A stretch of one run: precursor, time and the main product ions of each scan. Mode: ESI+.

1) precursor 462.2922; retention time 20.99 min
ProductMz | rel_int
121.099 | 80
135.115 | 66
155.008 | 999
247.238 | 130
265.248 | 434
290.280 | 146
308.290 | 597
339.285 | 114
444.281 | 77
462.290 | 779

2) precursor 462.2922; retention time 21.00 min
ProductMz | rel_int
247.157 | 35
265.222 | 58
308.272 | 163
402.367 | 68
404.392 | 38
417.238 | 36
419.213 | 999
444.262 | 512
445.205 | 90
453.726 | 57

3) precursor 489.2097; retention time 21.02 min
ProductMz | rel_int
117.008 | 42
147.018 | 154
165.029 | 46
241.059 | 35
321.024 | 641
377.086 | 999
433.147 | 196
489.209 | 314

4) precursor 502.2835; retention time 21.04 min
ProductMz | rel_int
441.264 | 999
459.249 | 832
484.304 | 179
485.334 | 31

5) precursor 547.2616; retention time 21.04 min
ProductMz | rel_int
184.070 | 999
207.995 | 112
341.300 | 147
443.247 | 83
461.257 | 388

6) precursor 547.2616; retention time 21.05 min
ProductMz | rel_int
184.013 | 487
208.039 | 181
307.319 | 38
433.221 | 116
443.282 | 828
461.319 | 612
488.395 | 58
529.816 | 148
530.478 | 999
531.335 | 139

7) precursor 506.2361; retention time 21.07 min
ProductMz | rel_int
250.236 | 49
365.298 | 120
433.076 | 114
488.254 | 137
489.258 | 999

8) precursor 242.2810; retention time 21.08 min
ProductMz | rel_int
102.135 | 89
134.096 | 155
155.115 | 54
168.183 | 104
182.110 | 91
196.221 | 140
200.094 | 399
214.147 | 96
224.150 | 596
225.131 | 999

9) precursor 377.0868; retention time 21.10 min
ProductMz | rel_int
117.008 | 55
147.019 | 490
165.029 | 163
175.013 | 96
223.048 | 36
241.059 | 91
321.024 | 999
377.086 | 824

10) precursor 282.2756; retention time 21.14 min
ProductMz | rel_int
95.094 | 62
109.043 | 125
121.162 | 72
135.115 | 116
211.210 | 229
235.178 | 52
237.249 | 56
247.238 | 142
264.266 | 999
265.250 | 347

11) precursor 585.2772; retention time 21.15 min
ProductMz | rel_int
523.602 | 105
524.283 | 232
525.274 | 429
527.478 | 121
555.467 | 94
566.604 | 175
567.362 | 999
568.423 | 389
571.418 | 74
576.612 | 158

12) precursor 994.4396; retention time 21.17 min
ProductMz | rel_int
411.395 | 860
792.534 | 599
854.444 | 613
855.560 | 581
891.915 | 608
918.527 | 648
934.501 | 999
975.531 | 884
976.614 | 773
977.741 | 688

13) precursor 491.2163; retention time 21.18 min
ProductMz | rel_int
147.018 | 27
321.021 | 47
322.027 | 107
323.029 | 109
377.084 | 53
378.089 | 176
379.091 | 341
434.151 | 114
435.153 | 433
491.214 | 999

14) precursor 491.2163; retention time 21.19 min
ProductMz | rel_int
377.100 | 52
378.023 | 233
379.086 | 354
433.423 | 67
434.181 | 315
435.154 | 999

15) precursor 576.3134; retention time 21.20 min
ProductMz | rel_int
95.084 | 67
119.084 | 490
128.897 | 55
133.084 | 104
177.105 | 57
277.215 | 99
321.020 | 89
377.086 | 606
433.148 | 999
571.688 | 64

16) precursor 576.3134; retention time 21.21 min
ProductMz | rel_int
433.186 | 999
433.869 | 39
489.414 | 62
514.309 | 43
515.252 | 78
516.233 | 41
531.241 | 294
558.673 | 110
559.489 | 254
568.035 | 40

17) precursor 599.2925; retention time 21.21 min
ProductMz | rel_int
107.048 | 171
111.090 | 41
130.008 | 36
163.109 | 750
219.171 | 999
308.117 | 36
364.179 | 46
377.071 | 135
379.075 | 38
470.220 | 116

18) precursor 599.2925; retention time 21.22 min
ProductMz | rel_int
470.320 | 999
525.305 | 141
526.360 | 281
541.433 | 280
543.496 | 272
554.979 | 143
568.772 | 201
581.211 | 733
582.493 | 153
590.562 | 195

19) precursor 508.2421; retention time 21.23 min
ProductMz | rel_int
184.050 | 39
223.008 | 39
303.059 | 58
321.044 | 90
364.048 | 59
421.229 | 999
422.931 | 64
453.096 | 135
490.411 | 252
491.278 | 174

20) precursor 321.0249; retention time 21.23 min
ProductMz | rel_int
119.024 | 42
129.008 | 38
135.019 | 35
147.019 | 999
165.029 | 308
175.013 | 244
223.049 | 40
241.059 | 85
254.978 | 35
321.024 | 319

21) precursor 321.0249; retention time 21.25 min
ProductMz | rel_int
146.986 | 999
164.982 | 96
174.990 | 60
223.106 | 71
241.084 | 440
255.019 | 195

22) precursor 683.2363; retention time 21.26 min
ProductMz | rel_int
194.938 | 999
511.438 | 37
598.218 | 32
627.354 | 121
664.917 | 64
665.710 | 45
673.889 | 68

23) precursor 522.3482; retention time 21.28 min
ProductMz | rel_int
104.106 | 470
184.070 | 999
504.337 | 88
522.347 | 176

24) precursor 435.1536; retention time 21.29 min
ProductMz | rel_int
98.983 | 239
147.115 | 42
210.948 | 45
224.976 | 59
244.994 | 66
245.997 | 51
246.998 | 86
323.030 | 47
379.092 | 112
435.153 | 999

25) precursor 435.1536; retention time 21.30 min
ProductMz | rel_int
228.948 | 140
320.892 | 113
321.969 | 55
322.888 | 385
324.949 | 119
335.160 | 52
337.118 | 155
378.097 | 217
379.079 | 999
417.357 | 83

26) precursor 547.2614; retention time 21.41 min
ProductMz | rel_int
433.228 | 345
450.130 | 135
485.503 | 112
487.339 | 136
488.222 | 123
491.214 | 171
509.872 | 148
511.269 | 126
529.557 | 550
530.564 | 999

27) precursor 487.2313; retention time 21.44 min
ProductMz | rel_int
217.086 | 35
235.046 | 507
280.999 | 999
431.120 | 108

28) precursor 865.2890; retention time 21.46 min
ProductMz | rel_int
377.177 | 999
433.258 | 790
761.206 | 278
777.510 | 279
780.306 | 676
801.784 | 215
805.647 | 241
806.615 | 210
846.933 | 263
847.777 | 828

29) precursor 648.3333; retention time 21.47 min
ProductMz | rel_int
104.106 | 54
109.063 | 52
140.105 | 68
142.121 | 999
160.131 | 422
184.071 | 822
184.130 | 79
377.079 | 58
496.072 | 76
592.140 | 235

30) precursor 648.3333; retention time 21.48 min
ProductMz | rel_int
142.116 | 308
160.064 | 433
184.209 | 124
563.108 | 99
573.241 | 85
592.226 | 310
601.051 | 101
629.384 | 115
630.429 | 999
631.523 | 231

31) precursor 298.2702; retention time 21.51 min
ProductMz | rel_int
88.041 | 999
211.204 | 108

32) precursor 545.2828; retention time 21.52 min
ProductMz | rel_int
104.106 | 679
105.109 | 111
146.980 | 180
187.130 | 193
235.106 | 225
281.066 | 193
283.259 | 227
485.257 | 638
486.260 | 999
487.231 | 735

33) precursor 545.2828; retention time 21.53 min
ProductMz | rel_int
283.324 | 113
284.196 | 55
353.258 | 64
485.256 | 97
486.278 | 396
487.192 | 999
489.262 | 44
527.450 | 83
528.371 | 65
536.258 | 45

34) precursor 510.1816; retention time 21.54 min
ProductMz | rel_int
147.019 | 17
147.115 | 63
148.118 | 44
184.071 | 32
223.049 | 23
239.043 | 13
321.024 | 214
322.027 | 156
454.119 | 32
510.178 | 999

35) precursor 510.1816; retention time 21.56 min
ProductMz | rel_int
184.018 | 207
320.986 | 100
335.272 | 96
336.239 | 289
338.365 | 92
453.133 | 190
454.124 | 999
465.362 | 127
492.339 | 799
493.483 | 163

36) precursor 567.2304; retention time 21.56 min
ProductMz | rel_int
104.106 | 434
184.071 | 999
185.074 | 119
274.824 | 60
299.193 | 149
377.069 | 88
378.073 | 75
429.315 | 69
482.266 | 72
509.271 | 141

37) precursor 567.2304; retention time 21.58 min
ProductMz | rel_int
184.127 | 422
429.275 | 239
447.425 | 247
482.266 | 223
507.369 | 370
509.326 | 586
523.171 | 334
548.436 | 294
549.420 | 999
550.370 | 258

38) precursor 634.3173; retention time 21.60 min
ProductMz | rel_int
291.267 | 38
552.196 | 46
560.208 | 49
573.663 | 77
576.444 | 54
578.017 | 68
591.214 | 38
612.424 | 40
616.365 | 314
617.434 | 999

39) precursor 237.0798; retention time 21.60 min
ProductMz | rel_int
116.966 | 521
134.977 | 76
195.033 | 999
219.207 | 62
237.080 | 133

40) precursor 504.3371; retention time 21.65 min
ProductMz | rel_int
104.106 | 406
445.263 | 999
504.336 | 351

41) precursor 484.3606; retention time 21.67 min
ProductMz | rel_int
104.106 | 878
105.109 | 349
106.109 | 47
184.070 | 102
185.074 | 31
186.074 | 34
484.359 | 999

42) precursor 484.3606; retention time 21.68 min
ProductMz | rel_int
104.030 | 999
105.029 | 398
106.043 | 67
306.106 | 39
424.262 | 70
425.227 | 68
465.458 | 33
466.378 | 206
467.318 | 391

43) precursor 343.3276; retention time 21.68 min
ProductMz | rel_int
282.275 | 999
326.301 | 183
343.327 | 292

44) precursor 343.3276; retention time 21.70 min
ProductMz | rel_int
282.226 | 999
325.228 | 47
326.277 | 261

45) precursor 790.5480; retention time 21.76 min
ProductMz | rel_int
505.456 | 38
591.417 | 102
605.670 | 999
772.526 | 95
773.559 | 123

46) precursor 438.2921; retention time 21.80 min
ProductMz | rel_int
155.008 | 34
266.280 | 999
284.291 | 447
364.256 | 129
420.282 | 210
438.292 | 207

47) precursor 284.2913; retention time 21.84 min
ProductMz | rel_int
224.102 | 112
237.209 | 101
239.061 | 93
241.921 | 80
248.281 | 133
252.314 | 180
254.171 | 142
266.281 | 862
267.195 | 262
284.290 | 999

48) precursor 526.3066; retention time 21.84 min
ProductMz | rel_int
104.106 | 246
106.048 | 999
133.084 | 490
155.008 | 144
177.110 | 121
184.071 | 47
327.195 | 93
341.300 | 918
354.297 | 52
423.218 | 617

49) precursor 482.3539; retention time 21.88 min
ProductMz | rel_int
104.106 | 999
124.998 | 36
184.070 | 170
482.353 | 412

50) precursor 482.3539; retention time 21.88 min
ProductMz | rel_int
104.128 | 999
421.266 | 127
464.414 | 62
465.406 | 51

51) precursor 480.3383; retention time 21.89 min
ProductMz | rel_int
104.016 | 68
180.943 | 58
183.972 | 21
240.041 | 99
273.036 | 21
339.249 | 155
419.208 | 14
421.323 | 18
462.306 | 355
480.340 | 999

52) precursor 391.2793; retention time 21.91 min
ProductMz | rel_int
113.150 | 268
149.021 | 661
167.004 | 160
261.096 | 186
279.152 | 999
331.122 | 46
335.176 | 40
364.229 | 32
373.290 | 246
374.239 | 34

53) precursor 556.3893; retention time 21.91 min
ProductMz | rel_int
104.106 | 999
184.071 | 215
556.389 | 541

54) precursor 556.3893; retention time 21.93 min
ProductMz | rel_int
229.145 | 393
283.290 | 565
371.297 | 261
494.272 | 218
496.268 | 277
497.376 | 385
498.389 | 450
538.384 | 894
539.460 | 999
547.697 | 260

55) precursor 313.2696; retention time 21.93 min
ProductMz | rel_int
91.053 | 755
95.084 | 999
105.032 | 726
109.100 | 747
111.043 | 662
123.115 | 357
129.053 | 433
193.099 | 731
271.163 | 321
313.271 | 848

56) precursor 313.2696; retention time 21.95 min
ProductMz | rel_int
85.041 | 999
183.110 | 175
201.092 | 139
205.062 | 420
211.161 | 536
229.125 | 155
253.211 | 117
257.183 | 110
283.233 | 262
295.171 | 597

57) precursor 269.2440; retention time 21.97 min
ProductMz | rel_int
171.142 | 33
185.148 | 42
199.161 | 40
213.171 | 35
219.154 | 256
233.184 | 45
237.170 | 999
251.161 | 265

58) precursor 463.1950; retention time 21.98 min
ProductMz | rel_int
161.034 | 74
163.050 | 178
177.065 | 86
179.044 | 103
193.059 | 450
197.055 | 45
211.070 | 82
243.015 | 50
257.030 | 999
463.194 | 710

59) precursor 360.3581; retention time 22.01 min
ProductMz | rel_int
119.084 | 664
136.110 | 36
240.265 | 203
242.281 | 30
360.358 | 999

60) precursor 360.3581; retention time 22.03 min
ProductMz | rel_int
119.050 | 603
136.126 | 36
240.244 | 999

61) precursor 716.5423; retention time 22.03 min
ProductMz | rel_int
97.100 | 57
111.115 | 35
117.089 | 110
131.068 | 45
133.084 | 999
177.109 | 256
184.071 | 76
191.140 | 50
221.135 | 33

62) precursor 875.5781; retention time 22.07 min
ProductMz | rel_int
438.350 | 999
499.381 | 174
591.336 | 127
690.097 | 212
690.803 | 476
788.544 | 157
814.355 | 129
815.533 | 248
857.109 | 159
857.712 | 290

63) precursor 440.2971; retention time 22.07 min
ProductMz | rel_int
266.280 | 692
267.284 | 400
268.287 | 979
284.291 | 300
285.294 | 219
286.297 | 618
365.259 | 46
366.262 | 197
422.287 | 818
440.297 | 999

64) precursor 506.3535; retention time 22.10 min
ProductMz | rel_int
104.106 | 323
124.998 | 28
181.023 | 79
184.070 | 105
240.096 | 119
365.300 | 36
447.269 | 15
506.353 | 999

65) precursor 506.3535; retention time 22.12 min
ProductMz | rel_int
104.092 | 85
181.043 | 96
184.043 | 32
240.076 | 254
365.345 | 545
445.376 | 42
447.362 | 75
488.326 | 999
489.360 | 84

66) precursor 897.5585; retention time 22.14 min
ProductMz | rel_int
460.330 | 475
540.322 | 144
565.297 | 96
583.261 | 999
614.256 | 523
805.505 | 183
836.455 | 842
850.539 | 145
854.612 | 487
879.510 | 617

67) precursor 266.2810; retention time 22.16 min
ProductMz | rel_int
109.106 | 110
123.130 | 127
139.025 | 71
154.177 | 59
178.083 | 63
207.219 | 136
223.118 | 59
224.132 | 61
248.260 | 999
249.306 | 150

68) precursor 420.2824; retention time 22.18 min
ProductMz | rel_int
171.114 | 254
266.254 | 650
267.256 | 428
365.195 | 85
402.298 | 129
403.296 | 999

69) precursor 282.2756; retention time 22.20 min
ProductMz | rel_int
156.190 | 207
181.964 | 124
211.157 | 416
222.058 | 262
225.830 | 247
240.150 | 148
246.118 | 124
262.300 | 161
265.294 | 999
273.257 | 150

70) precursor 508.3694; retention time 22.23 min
ProductMz | rel_int
104.029 | 999
183.980 | 175
367.342 | 64
421.240 | 414
431.315 | 60
449.280 | 97
463.263 | 57
489.752 | 81
490.420 | 575
491.436 | 130

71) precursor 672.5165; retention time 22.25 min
ProductMz | rel_int
97.100 | 55
111.115 | 37
117.089 | 118
131.068 | 36
133.084 | 999
177.109 | 256
221.135 | 31

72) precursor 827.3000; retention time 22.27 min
ProductMz | rel_int
389.051 | 36
429.082 | 427
445.113 | 109
447.093 | 52
463.124 | 790
827.299 | 999

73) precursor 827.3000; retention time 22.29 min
ProductMz | rel_int
389.195 | 33
429.084 | 525
445.113 | 999
463.123 | 71

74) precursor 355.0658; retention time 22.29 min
ProductMz | rel_int
103.074 | 41
266.995 | 170
268.974 | 56
285.006 | 999
355.065 | 152

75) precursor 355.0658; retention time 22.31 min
ProductMz | rel_int
103.054 | 66
175.084 | 37
266.958 | 999
267.942 | 59
285.004 | 60
296.257 | 33
337.208 | 118
338.912 | 58

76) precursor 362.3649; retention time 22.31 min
ProductMz | rel_int
119.084 | 196
120.087 | 197
121.090 | 45
240.265 | 18
241.268 | 67
242.271 | 46
243.285 | 10
244.288 | 6
362.364 | 999

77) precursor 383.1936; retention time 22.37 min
ProductMz | rel_int
158.979 | 108
177.082 | 103
215.043 | 137
283.195 | 145
297.049 | 95
323.240 | 140
327.107 | 892
353.213 | 76
365.185 | 211
383.193 | 999

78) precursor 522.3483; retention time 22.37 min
ProductMz | rel_int
104.106 | 372
184.070 | 999
504.337 | 73
522.347 | 146

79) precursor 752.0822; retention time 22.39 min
ProductMz | rel_int
115.074 | 481
125.058 | 31
133.083 | 40
143.068 | 999
171.063 | 207
184.071 | 92
647.038 | 75
663.379 | 57

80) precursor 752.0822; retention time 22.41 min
ProductMz | rel_int
170.977 | 87
733.474 | 34
734.415 | 163
735.068 | 999

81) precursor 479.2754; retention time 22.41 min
ProductMz | rel_int
101.135 | 205
136.162 | 214
149.129 | 216
273.023 | 459
365.161 | 635
379.088 | 569
419.249 | 392
421.225 | 453
450.084 | 223
479.281 | 999

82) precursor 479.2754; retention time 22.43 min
ProductMz | rel_int
104.091 | 448
181.018 | 414
240.113 | 736
273.010 | 344
419.378 | 238
421.320 | 637
422.174 | 389
423.207 | 523
461.363 | 999
462.536 | 372

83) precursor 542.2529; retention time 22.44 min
ProductMz | rel_int
95.048 | 192
97.100 | 999
111.115 | 737
125.131 | 302
139.146 | 128
177.006 | 155
185.115 | 171
215.124 | 295
283.259 | 560
482.246 | 167

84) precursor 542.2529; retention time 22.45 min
ProductMz | rel_int
209.142 | 459
269.141 | 85
283.231 | 223
297.179 | 290
311.195 | 190
367.184 | 917
482.285 | 83
484.369 | 49
524.297 | 224
525.272 | 999

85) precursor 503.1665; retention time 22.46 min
ProductMz | rel_int
104.105 | 23
122.070 | 261
138.991 | 38
151.027 | 35
382.272 | 52
429.084 | 38
444.251 | 90
460.244 | 99
463.124 | 53
503.166 | 999

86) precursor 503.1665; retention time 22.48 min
ProductMz | rel_int
382.217 | 353
417.349 | 120
435.227 | 250
442.319 | 259
443.227 | 167
444.307 | 330
460.242 | 308
485.360 | 842
486.298 | 999
494.374 | 204

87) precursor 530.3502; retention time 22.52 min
ProductMz | rel_int
104.106 | 357
471.277 | 999
530.350 | 113

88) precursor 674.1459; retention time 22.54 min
ProductMz | rel_int
100.074 | 133
100.111 | 58
128.069 | 999
133.084 | 55
182.151 | 95
210.146 | 874
547.048 | 161

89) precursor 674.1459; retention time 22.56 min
ProductMz | rel_int
182.129 | 33
210.075 | 999
460.376 | 44
575.090 | 35
589.217 | 31
613.342 | 34
614.295 | 32
615.468 | 39
656.587 | 532
657.529 | 105

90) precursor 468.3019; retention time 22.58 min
ProductMz | rel_int
327.209 | 132
450.276 | 999
451.351 | 175
459.336 | 49
468.299 | 134

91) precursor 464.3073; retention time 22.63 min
ProductMz | rel_int
292.296 | 177
293.299 | 999
310.306 | 82
311.309 | 451
391.274 | 137
447.299 | 205

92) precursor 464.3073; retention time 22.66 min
ProductMz | rel_int
310.277 | 112
311.284 | 253
446.347 | 256
447.315 | 999

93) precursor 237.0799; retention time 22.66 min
ProductMz | rel_int
116.966 | 794
134.977 | 104
195.033 | 999
237.081 | 73

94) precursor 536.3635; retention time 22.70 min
ProductMz | rel_int
104.106 | 525
149.043 | 88
184.071 | 999
281.047 | 164
299.057 | 212
359.023 | 30
415.031 | 132
518.352 | 137
536.363 | 497

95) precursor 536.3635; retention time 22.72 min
ProductMz | rel_int
184.055 | 196
281.021 | 95
503.070 | 152
518.441 | 999
519.198 | 463
520.140 | 70

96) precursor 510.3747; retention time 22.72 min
ProductMz | rel_int
104.106 | 999
105.109 | 330
106.109 | 42
124.998 | 51
184.070 | 322
185.074 | 78
186.075 | 48
338.300 | 40
449.227 | 50
510.376 | 355

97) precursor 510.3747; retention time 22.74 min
ProductMz | rel_int
184.103 | 151
338.300 | 671
339.381 | 97
449.372 | 349
450.411 | 114
452.336 | 105
455.218 | 95
478.403 | 120
492.409 | 999
493.392 | 462

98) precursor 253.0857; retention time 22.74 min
ProductMz | rel_int
95.084 | 319
108.925 | 779
109.100 | 318
116.966 | 613
123.115 | 213
132.961 | 207
150.953 | 175
168.982 | 999
195.033 | 354
229.920 | 462

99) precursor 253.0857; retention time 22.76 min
ProductMz | rel_int
137.122 | 44
174.877 | 49
177.064 | 88
193.119 | 207
195.011 | 619
207.173 | 113
210.986 | 401
217.141 | 123
225.202 | 48
235.123 | 999

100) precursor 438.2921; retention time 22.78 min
ProductMz | rel_int
155.008 | 32
266.280 | 999
284.291 | 424
364.256 | 114
420.282 | 187
438.292 | 188

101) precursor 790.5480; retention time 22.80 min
ProductMz | rel_int
605.657 | 554
692.651 | 32
732.351 | 999
733.470 | 38
772.631 | 133

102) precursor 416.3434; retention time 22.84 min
ProductMz | rel_int
147.114 | 39
228.999 | 48
283.259 | 999
297.274 | 619

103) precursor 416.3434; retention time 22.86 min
ProductMz | rel_int
283.241 | 999
297.282 | 556
303.352 | 39
313.214 | 33
331.060 | 39
380.359 | 52
381.389 | 77
398.281 | 268
399.289 | 146
410.252 | 33

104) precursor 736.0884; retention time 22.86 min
ProductMz | rel_int
99.043 | 181
99.079 | 115
109.063 | 337
127.074 | 999
155.068 | 176
173.078 | 80
184.070 | 464
192.143 | 65
617.030 | 122
673.055 | 968

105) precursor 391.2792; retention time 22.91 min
ProductMz | rel_int
113.124 | 258
148.941 | 731
167.056 | 163
251.103 | 140
261.052 | 233
265.128 | 40
279.098 | 999
373.243 | 146
374.230 | 35

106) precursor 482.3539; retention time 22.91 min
ProductMz | rel_int
104.106 | 999
124.998 | 37
184.071 | 174
482.353 | 405

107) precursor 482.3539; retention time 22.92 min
ProductMz | rel_int
104.036 | 999
283.324 | 69
341.222 | 69
421.207 | 317
422.405 | 37
439.520 | 32
464.347 | 276
465.398 | 417
473.911 | 66

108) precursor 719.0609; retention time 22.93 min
ProductMz | rel_int
99.043 | 234
99.079 | 124
109.063 | 493
127.074 | 992
155.068 | 82
173.078 | 34
184.070 | 999
617.030 | 170
673.054 | 482

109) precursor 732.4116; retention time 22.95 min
ProductMz | rel_int
135.079 | 142
149.094 | 72
163.146 | 56
165.089 | 85
181.120 | 75
184.070 | 195
191.140 | 999
223.129 | 218
676.350 | 35

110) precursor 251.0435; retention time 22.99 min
ProductMz | rel_int
117.036 | 79
123.135 | 102
137.142 | 78
175.031 | 461
191.091 | 137
195.095 | 51
205.079 | 56
215.198 | 90
233.144 | 999
234.242 | 107

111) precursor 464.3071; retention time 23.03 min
ProductMz | rel_int
155.008 | 41
292.296 | 999
310.306 | 495
390.271 | 141
446.296 | 223
464.306 | 242

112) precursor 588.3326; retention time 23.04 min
ProductMz | rel_int
152.005 | 307
219.171 | 249
241.153 | 84
370.169 | 532
425.320 | 16
588.332 | 999

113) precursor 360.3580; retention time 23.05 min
ProductMz | rel_int
119.084 | 764
240.265 | 213
242.281 | 36
360.358 | 999

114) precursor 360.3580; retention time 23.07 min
ProductMz | rel_int
119.020 | 142
240.275 | 240
242.247 | 53
268.334 | 9
287.189 | 10
304.210 | 14
314.318 | 9
342.184 | 34
343.190 | 22
360.362 | 999

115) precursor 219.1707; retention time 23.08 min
ProductMz | rel_int
106.971 | 100
109.131 | 231
135.028 | 308
137.125 | 265
149.124 | 826
163.185 | 442
174.986 | 528
177.083 | 178
177.874 | 182
203.214 | 999

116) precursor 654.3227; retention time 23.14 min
ProductMz | rel_int
207.101 | 48
412.096 | 49
475.318 | 61
477.377 | 56
504.339 | 175
594.415 | 180
595.367 | 60
598.315 | 270
610.608 | 83
637.317 | 999

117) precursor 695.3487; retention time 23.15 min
ProductMz | rel_int
401.225 | 40
477.285 | 42
597.532 | 44
610.361 | 999
621.485 | 47
635.479 | 45
636.380 | 46
663.389 | 43
668.273 | 41
677.496 | 122

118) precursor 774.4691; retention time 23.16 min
ProductMz | rel_int
184.106 | 824
185.014 | 143
326.314 | 140
556.234 | 188
714.567 | 222
717.518 | 178
738.607 | 207
756.511 | 723
757.184 | 999
757.809 | 472

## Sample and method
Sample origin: Homo sapiens
MS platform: LTQ Orbitrap Velos
Study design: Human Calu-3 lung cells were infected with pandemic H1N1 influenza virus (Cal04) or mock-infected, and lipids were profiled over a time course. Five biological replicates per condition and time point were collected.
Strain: Calu-3
Method: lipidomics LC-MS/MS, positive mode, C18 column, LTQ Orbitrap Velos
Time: 12 h
Material: cultured lung cells, lipid extract
Extract: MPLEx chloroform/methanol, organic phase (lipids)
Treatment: mock infection
Study: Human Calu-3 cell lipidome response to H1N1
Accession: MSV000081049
